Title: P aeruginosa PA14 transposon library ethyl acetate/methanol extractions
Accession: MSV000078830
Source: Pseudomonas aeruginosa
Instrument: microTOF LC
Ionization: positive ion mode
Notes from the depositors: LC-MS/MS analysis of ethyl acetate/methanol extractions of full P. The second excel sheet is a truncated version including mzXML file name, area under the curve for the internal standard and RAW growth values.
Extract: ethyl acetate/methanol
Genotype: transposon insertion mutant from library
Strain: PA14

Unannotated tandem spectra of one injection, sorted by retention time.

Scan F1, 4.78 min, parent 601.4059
ProductMz	relative abundance
172.077	79
186.091	40
286.205	35
288.195	721
289.200	93
296.192	43
312.197	166
314.212	999
315.212	199
316.216	43

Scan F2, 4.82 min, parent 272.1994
ProductMz	relative abundance
159.069	289
172.076	380
173.082	94
175.062	100
184.072	311
185.090	91
186.059	120
188.072	103
270.184	235
272.200	999

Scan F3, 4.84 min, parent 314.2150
ProductMz	relative abundance
159.067	311
160.074	93
162.055	90
172.074	191
174.055	93
175.061	233
184.075	245
186.084	89
188.069	146
314.211	999

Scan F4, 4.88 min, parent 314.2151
ProductMz	relative abundance
158.058	94
159.068	202
172.074	164
173.081	72
175.061	207
184.073	223
185.079	80
188.070	122
198.090	93
314.212	999

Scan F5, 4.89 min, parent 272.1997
ProductMz	relative abundance
159.065	265
172.080	208
175.058	243
184.074	403
185.083	120
186.084	138
187.035	75
213.236	77
270.184	478
272.198	999

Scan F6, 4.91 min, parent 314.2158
ProductMz	relative abundance
146.059	76
159.068	344
172.075	275
174.055	94
175.062	182
183.067	79
184.075	152
188.072	105
198.090	130
314.213	999

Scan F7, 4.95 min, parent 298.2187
ProductMz	relative abundance
159.067	253
160.074	50
172.074	170
173.078	48
184.072	226
185.082	157
186.087	65
210.090	42
296.204	41
298.216	999

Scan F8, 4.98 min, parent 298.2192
ProductMz	relative abundance
159.067	292
168.080	39
172.076	263
173.083	37
184.074	293
185.081	149
186.088	34
198.093	38
296.199	71
298.216	999

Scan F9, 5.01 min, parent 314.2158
ProductMz	relative abundance
158.059	154
159.068	403
160.073	123
162.053	113
172.075	357
175.061	305
184.075	124
188.071	177
198.091	96
314.213	999

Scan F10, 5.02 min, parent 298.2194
ProductMz	relative abundance
159.068	248
168.080	34
172.077	195
173.078	48
184.075	319
185.082	222
186.088	62
198.091	55
296.202	31
298.216	999

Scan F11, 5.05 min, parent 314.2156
ProductMz	relative abundance
146.058	351
159.067	707
172.076	518
174.053	219
175.061	999
176.066	199
184.074	326
188.070	818
198.088	348
312.224	204

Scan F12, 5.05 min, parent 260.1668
ProductMz	relative abundance
133.052	88
146.062	155
147.068	184
148.070	95
175.062	999
176.065	185
186.053	252
188.070	250
189.073	205
190.088	103

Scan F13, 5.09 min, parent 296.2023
ProductMz	relative abundance
158.060	62
159.067	430
172.074	259
184.075	999
185.082	684
186.087	150
198.088	93
210.088	118
224.103	60
296.201	123

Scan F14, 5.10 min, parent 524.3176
ProductMz	relative abundance
153.126	81
169.045	88
183.097	71
211.132	474
227.099	60
269.099	71
277.093	99
357.185	589
379.243	107
381.257	999

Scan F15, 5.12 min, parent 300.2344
ProductMz	relative abundance
159.067	158
160.070	24
168.081	31
172.075	124
173.080	37
184.074	135
185.083	96
186.090	47
298.216	432
300.232	999

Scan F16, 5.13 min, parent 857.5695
ProductMz	relative abundance
211.127	63
357.192	64
381.257	109
382.260	24
527.320	999
528.322	252
529.328	33

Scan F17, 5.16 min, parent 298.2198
ProductMz	relative abundance
159.068	148
160.073	25
168.080	48
172.075	140
173.082	42
184.075	425
185.082	237
186.087	77
198.092	45
298.217	999

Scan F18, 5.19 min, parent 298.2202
ProductMz	relative abundance
159.067	247
160.073	32
168.081	50
172.075	218
173.082	47
184.075	483
185.081	222
186.088	79
198.091	36
298.217	999

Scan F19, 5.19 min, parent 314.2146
ProductMz	relative abundance
159.067	310
160.071	63
162.053	112
172.074	141
175.061	199
184.074	120
188.070	108
198.089	154
212.104	59
314.210	999

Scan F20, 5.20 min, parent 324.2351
ProductMz	relative abundance
159.068	284
172.072	369
173.081	92
183.064	108
184.075	257
185.085	90
186.087	118
198.092	380
199.103	172
324.232	999

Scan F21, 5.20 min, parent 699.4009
ProductMz	relative abundance
211.132	328
315.105	999
316.102	177
407.277	708
408.278	233
409.290	242
503.250	286
504.256	105
553.335	463
699.396	906

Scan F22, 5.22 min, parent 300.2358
ProductMz	relative abundance
159.067	166
160.072	26
172.074	141
173.080	30
184.075	155
185.081	97
186.089	47
198.089	15
298.217	372
300.233	999

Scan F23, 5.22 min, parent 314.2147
ProductMz	relative abundance
146.059	119
159.068	379
162.056	149
172.075	116
175.061	273
184.071	130
186.083	108
188.069	158
198.091	245
314.212	999

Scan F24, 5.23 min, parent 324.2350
ProductMz	relative abundance
159.067	229
160.079	77
172.074	488
173.079	142
184.074	227
185.083	203
186.089	108
198.091	280
199.096	164
324.232	999

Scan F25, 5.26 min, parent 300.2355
ProductMz	relative abundance
159.068	160
160.073	38
172.076	113
173.080	32
184.077	52
185.082	28
186.088	22
214.122	13
298.218	105
300.233	999

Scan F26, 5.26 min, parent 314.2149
ProductMz	relative abundance
146.061	134
159.067	304
172.076	105
174.053	125
175.062	173
184.076	130
186.080	117
188.069	121
198.089	146
314.212	999

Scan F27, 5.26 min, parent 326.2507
ProductMz	relative abundance
159.068	169
172.076	329
173.079	123
184.075	170
185.083	105
186.092	63
198.092	194
199.098	77
324.233	444
326.248	999

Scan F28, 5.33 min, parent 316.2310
ProductMz	relative abundance
159.068	288
162.055	134
172.076	106
175.062	126
184.076	95
186.090	110
188.072	60
198.092	54
314.213	270
316.228	999

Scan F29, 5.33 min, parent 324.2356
ProductMz	relative abundance
159.068	252
160.076	77
172.076	445
173.079	72
184.076	336
185.081	193
186.091	75
198.091	423
210.092	71
324.232	999

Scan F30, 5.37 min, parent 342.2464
ProductMz	relative abundance
158.056	87
159.066	272
160.072	148
172.073	142
176.071	78
184.077	215
198.091	140
324.230	177
340.227	354
342.244	999

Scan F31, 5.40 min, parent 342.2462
ProductMz	relative abundance
159.068	298
162.054	90
172.074	278
176.068	95
184.075	109
196.073	88
198.093	73
228.137	82
340.233	137
342.241	999

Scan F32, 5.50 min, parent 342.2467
ProductMz	relative abundance
159.067	249
172.075	191
175.063	73
184.076	90
186.088	85
200.107	177
212.104	64
324.233	135
340.224	98
342.243	999

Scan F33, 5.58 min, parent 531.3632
ProductMz	relative abundance
95.085	255
135.117	271
137.132	228
153.127	999
154.127	131
155.141	149
161.130	467
163.150	122
171.137	471
179.142	379

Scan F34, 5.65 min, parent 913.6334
ProductMz	relative abundance
211.133	46
237.140	28
357.188	102
409.291	76
410.297	31
553.336	179
554.348	50
555.351	999
556.351	262
557.355	52

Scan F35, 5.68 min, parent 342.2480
ProductMz	relative abundance
159.068	999
160.077	250
172.081	375
175.061	555
184.074	319
186.050	458
188.062	527
226.117	284
268.169	333
340.231	597

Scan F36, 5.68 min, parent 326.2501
ProductMz	relative abundance
120.043	56
146.027	97
159.068	339
160.073	57
172.075	311
173.084	126
184.073	216
185.083	336
190.034	126
326.247	999

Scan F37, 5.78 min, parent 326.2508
ProductMz	relative abundance
121.100	57
159.070	105
168.083	83
172.073	218
173.075	54
184.071	195
185.084	132
186.088	126
190.037	86
326.248	999

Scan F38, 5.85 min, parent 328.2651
ProductMz	relative abundance
120.043	28
159.066	125
160.068	26
172.075	142
184.075	195
185.079	52
186.084	67
325.240	28
326.245	279
328.262	999

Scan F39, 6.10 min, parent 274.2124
ProductMz	relative abundance
159.069	644
172.074	487
175.063	999
186.053	446
190.074	322
208.120	314
230.155	256
258.184	710
259.188	595
272.196	875

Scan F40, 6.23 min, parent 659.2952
ProductMz	relative abundance
188.112	45
222.095	69
283.272	37
285.024	39
296.127	46
339.029	42
391.163	36
582.239	39
659.292	999

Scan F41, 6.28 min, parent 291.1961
ProductMz	relative abundance
159.080	99
175.055	91
176.067	247
177.066	77
188.068	126
189.078	99
242.164	88
272.207	104
288.198	618
289.197	999

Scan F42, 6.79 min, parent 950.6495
ProductMz	relative abundance
286.180	999
287.184	238
288.195	849
289.198	164

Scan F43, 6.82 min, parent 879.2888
ProductMz	relative abundance
116.052	72
128.140	32
172.114	157
286.035	84
288.032	46
471.103	999
472.106	212
473.097	356
474.103	98
475.090	51

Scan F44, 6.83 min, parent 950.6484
ProductMz	relative abundance
286.179	999
287.182	165
288.195	784
289.197	151

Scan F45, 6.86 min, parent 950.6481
ProductMz	relative abundance
286.180	999
287.184	245
288.196	762
289.200	135

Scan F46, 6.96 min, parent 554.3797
ProductMz	relative abundance
184.102	101
286.164	86
332.225	101
340.324	261
381.262	82
550.634	273
551.364	156
551.616	281
552.617	90
554.375	999

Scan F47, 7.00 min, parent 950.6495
ProductMz	relative abundance
286.180	999
287.181	218
288.195	815
289.194	156

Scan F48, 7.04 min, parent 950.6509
ProductMz	relative abundance
286.181	989
287.184	265
288.198	999
289.202	123

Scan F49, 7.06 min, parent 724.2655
ProductMz	relative abundance
667.209	37
683.239	260
684.246	56
685.241	87
685.441	999
686.234	40
686.444	225
687.448	38

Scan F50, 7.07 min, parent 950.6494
ProductMz	relative abundance
286.182	999
287.185	222
288.197	825
289.201	116

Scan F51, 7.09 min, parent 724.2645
ProductMz	relative abundance
399.079	22
495.270	37
667.207	46
683.236	263
684.237	78
685.238	109
685.442	999
686.236	30
686.444	344
687.451	40

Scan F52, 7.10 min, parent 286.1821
ProductMz	relative abundance
146.064	195
159.069	201
175.064	981
176.069	274
184.069	201
186.059	999
188.068	378
201.074	311
243.734	225
286.185	999

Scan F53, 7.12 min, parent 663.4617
ProductMz	relative abundance
327.076	76
383.138	283
439.204	511
440.211	169
495.269	999
496.269	271
551.329	495
552.334	154
607.391	244
608.402	79

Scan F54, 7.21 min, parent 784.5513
ProductMz	relative abundance
122.099	999
123.093	176
124.087	147
242.927	50
313.891	50
495.262	63
496.434	75
551.329	88
665.438	54
782.495	52

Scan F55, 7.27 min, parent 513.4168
ProductMz	relative abundance
172.110	213
174.081	65
219.084	75
249.136	91
276.161	93
471.090	169
472.765	93
510.345	88
510.844	101
513.415	999

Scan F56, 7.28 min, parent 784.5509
ProductMz	relative abundance
122.097	999
123.096	136
124.091	171
236.925	53
286.165	62
439.233	60
495.292	58
526.282	55
663.442	101
781.515	58

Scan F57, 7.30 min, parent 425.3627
ProductMz	relative abundance
135.119	54
325.297	42
350.388	42
365.242	49
392.242	39
393.270	39
407.313	62
408.304	41
423.320	302
425.359	999

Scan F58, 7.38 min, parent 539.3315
ProductMz	relative abundance
297.213	51
370.204	46
441.219	86
442.216	72
497.277	999
498.287	228
499.271	80
515.294	46
536.639	67
537.398	112

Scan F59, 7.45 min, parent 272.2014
ProductMz	relative abundance
159.070	240
172.077	146
173.073	104
175.075	64
184.076	419
185.082	74
186.088	67
188.067	67
270.185	273
272.198	999

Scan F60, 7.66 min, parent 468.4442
ProductMz	relative abundance
116.047	99
128.107	119
172.113	481
236.052	92
286.028	89
311.297	475
312.297	129
328.328	247
368.349	999
369.345	171
